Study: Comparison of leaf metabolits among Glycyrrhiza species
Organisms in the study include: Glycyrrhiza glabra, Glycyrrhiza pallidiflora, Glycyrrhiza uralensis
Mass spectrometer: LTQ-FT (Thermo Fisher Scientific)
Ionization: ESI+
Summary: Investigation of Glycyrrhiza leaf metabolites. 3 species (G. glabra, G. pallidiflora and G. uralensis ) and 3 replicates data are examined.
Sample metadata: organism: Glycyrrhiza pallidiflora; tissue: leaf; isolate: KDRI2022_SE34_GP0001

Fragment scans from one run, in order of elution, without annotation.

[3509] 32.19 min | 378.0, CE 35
310.0 , 100.0

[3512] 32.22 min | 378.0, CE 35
310.0 , 100.0

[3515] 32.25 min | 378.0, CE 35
309.9 , 100.0

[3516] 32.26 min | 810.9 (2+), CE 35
665.9 , 9.0
680.1 , 50.8
722.6 , 14.6
736.6 , 100.0
737.4 , 7.8
788.1 , 18.4
1065.5 , 8.0
1164.5 , 16.1
1165.5 , 9.2
1221.5 , 6.9

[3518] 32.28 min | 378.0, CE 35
310.0 , 100.0

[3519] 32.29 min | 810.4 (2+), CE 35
666.1 , 11.8
680.1 , 53.9
722.6 , 13.0
736.6 , 100.0
737.4 , 7.5
788.1 , 16.1
793.1 , 8.7
1164.5 , 16.6
1165.5 , 9.8
1221.6 , 8.0

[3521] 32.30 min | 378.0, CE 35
309.9 , 100.0

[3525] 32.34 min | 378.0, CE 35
309.9 , 100.0

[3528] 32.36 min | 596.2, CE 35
287.1 , 100.0
288.1 , 71.0
431.2 , 2.5
432.2 , 2.6
433.1 , 2.0
434.0 , 2.0
449.0 , 18.0
450.0 , 19.0
560.2 , 2.1
578.2 , 1.7

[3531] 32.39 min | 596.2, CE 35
287.1 , 100.0
288.1 , 59.9
329.2 , 1.4
431.1 , 1.6
432.1 , 2.0
433.0 , 1.6
434.0 , 1.7
449.1 , 17.1
450.1 , 15.6
560.1 , 1.1

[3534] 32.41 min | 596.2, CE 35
287.1 , 100.0
288.1 , 48.5
329.2 , 1.4
431.2 , 2.4
432.2 , 2.2
433.0 , 1.5
434.0 , 1.3
449.0 , 18.5
450.0 , 12.8
577.1 , 1.1

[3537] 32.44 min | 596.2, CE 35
287.1 , 100.0
288.1 , 53.2
329.1 , 1.7
431.1 , 2.3
432.2 , 2.0
433.0 , 1.4
434.0 , 1.1
449.0 , 17.4
450.1 , 14.3
